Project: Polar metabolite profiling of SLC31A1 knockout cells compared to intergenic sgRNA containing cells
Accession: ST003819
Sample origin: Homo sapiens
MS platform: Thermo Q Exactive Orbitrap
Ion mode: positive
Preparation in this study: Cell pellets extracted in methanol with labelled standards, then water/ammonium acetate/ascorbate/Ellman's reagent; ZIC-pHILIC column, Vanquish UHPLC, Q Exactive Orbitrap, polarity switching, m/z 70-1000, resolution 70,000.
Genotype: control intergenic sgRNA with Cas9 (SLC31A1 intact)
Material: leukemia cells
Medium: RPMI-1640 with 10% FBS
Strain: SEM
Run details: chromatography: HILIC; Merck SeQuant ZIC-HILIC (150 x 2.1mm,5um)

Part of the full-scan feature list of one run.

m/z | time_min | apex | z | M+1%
178.050 | 7.68 | 1.4e5 | - | -
223.108 | 7.68 | 1.3e5 | - | -
171.083 | 7.68 | 1.3e5 | - | -
192.131 | 7.68 | 1.2e5 | - | -
195.121 | 7.68 | 1.1e5 | - | -
379.049 | 7.68 | 1.1e5 | - | -
125.071 | 7.70 | 6.5e5 | - | -
150.076 | 7.70 | 4.5e5 | - | -
188.092 | 7.70 | 1.8e5 | - | -
142.086 | 7.70 | 1.6e5 | - | -
430.239 | 7.70 | 1.3e5 | - | -
455.128 | 7.70 | 1.3e5 | - | -
146.081 | 7.72 | 4.0e5 | - | -
193.061 | 7.72 | 3.4e5 | - | -
465.156 | 7.72 | 2.9e5 | - | -
172.073 | 7.72 | 2.0e5 | - | -
119.081 | 7.72 | 1.8e5 | - | -
789.616 | 7.72 | 1.3e5 | - | -
285.108 | 7.74 | 2.2e5 | - | -
377.118 | 7.74 | 1.9e5 | - | -
347.096 | 7.74 | 1.7e5 | - | -
212.015 | 7.74 | 1.7e5 | - | -
135.055 | 7.74 | 1.1e5 | - | -
190.084 | 7.76 | 4.3e5 | - | -
124.063 | 7.76 | 4.2e5 | - | -
274.055 | 7.76 | 4.0e5 | - | -
159.076 | 7.76 | 3.0e5 | - | -
393.113 | 7.76 | 2.1e5 | - | -
172.152 | 7.76 | 2.0e5 | - | -
225.087 | 7.76 | 1.5e5 | - | -
133.061 | 7.76 | 1.2e5 | - | -
296.037 | 7.78 | 3.3e5 | - | -
400.174 | 7.78 | 2.0e5 | - | -
312.011 | 7.78 | 1.6e5 | - | -
224.128 | 7.78 | 1.6e5 | - | -
115.050 | 7.78 | 1.3e5 | - | -
256.045 | 7.78 | 1.3e5 | - | -
121.028 | 7.78 | 1.3e5 | - | -
291.082 | 7.78 | 1.2e5 | - | -
218.079 | 7.78 | 1.2e5 | - | -
261.108 | 7.79 | 6.9e5 | 1 | 11
267.064 | 7.79 | 3.3e5 | - | -
174.040 | 7.79 | 1.4e5 | - | -
280.038 | 7.79 | 1.4e5 | - | -
201.039 | 7.81 | 3.7e5 | - | -
294.081 | 7.81 | 3.4e5 | - | -
299.037 | 7.81 | 1.7e5 | - | -
228.048 | 7.81 | 1.4e5 | - | -
249.054 | 7.81 | 1.4e5 | - | -
168.011 | 7.81 | 1.2e5 | - | -
303.118 | 7.81 | 1.2e5 | - | -
205.086 | 7.81 | 1.1e5 | - | -
212.084 | 7.83 | 4.5e5 | - | -
261.121 | 7.83 | 3.1e5 | - | -
161.092 | 7.83 | 3.0e5 | - | -
201.051 | 7.83 | 1.8e5 | - | -
265.031 | 7.83 | 1.3e5 | - | -
212.011 | 7.85 | 2.0e5 | - | -
257.026 | 7.85 | 1.3e5 | - | -
177.087 | 7.85 | 1.1e5 | - | -
221.113 | 7.87 | 8.6e5 | 1 | 9
145.061 | 7.87 | 1.9e5 | - | -
315.011 | 7.87 | 1.3e5 | - | -
338.044 | 7.87 | 1.1e5 | - | -
160.133 | 7.89 | 1.9e5 | - | -
268.081 | 7.89 | 1.8e5 | - | -
246.108 | 7.89 | 1.7e5 | - | -
234.116 | 7.89 | 1.6e5 | - | -
264.097 | 7.89 | 1.1e5 | - | -
193.095 | 7.89 | 1.1e5 | - | -
255.097 | 7.91 | 2.5e5 | - | -
258.108 | 7.91 | 2.1e5 | - | -
138.076 | 7.91 | 1.9e5 | - | -
172.097 | 7.91 | 1.3e5 | - | -
164.117 | 7.91 | 1.1e5 | - | -
405.199 | 7.91 | 1.1e5 | - | -
318.079 | 7.91 | 1.1e5 | - | -
267.119 | 7.93 | 2.7e5 | - | -
205.028 | 7.93 | 2.3e5 | - | -
134.081 | 7.93 | 2.0e5 | - | -
231.061 | 7.93 | 1.8e5 | - | -
165.066 | 7.95 | 4.9e5 | - | -
144.102 | 7.95 | 4.0e5 | - | -
252.108 | 7.95 | 1.7e5 | - | -
242.063 | 7.97 | 7.2e5 | - | -
230.113 | 7.97 | 4.0e5 | - | -
318.129 | 7.97 | 1.4e5 | - | -
217.028 | 7.97 | 1.3e5 | - | -
254.065 | 7.97 | 1.2e5 | - | -
261.058 | 7.99 | 1.9e5 | - | -
296.072 | 7.99 | 1.6e5 | - | -
293.062 | 7.99 | 1.3e5 | - | -
277.089 | 8.01 | 1.2e6 | 1 | 7
236.014 | 8.01 | 8.4e5 | - | -
124.087 | 8.01 | 8.1e5 | - | -
146.165 | 8.01 | 5.4e5 | - | -
101.071 | 8.01 | 4.2e5 | - | -
140.082 | 8.01 | 4.1e5 | - | -
164.067 | 8.01 | 3.7e5 | - | -
168.069 | 8.01 | 3.7e5 | - | -
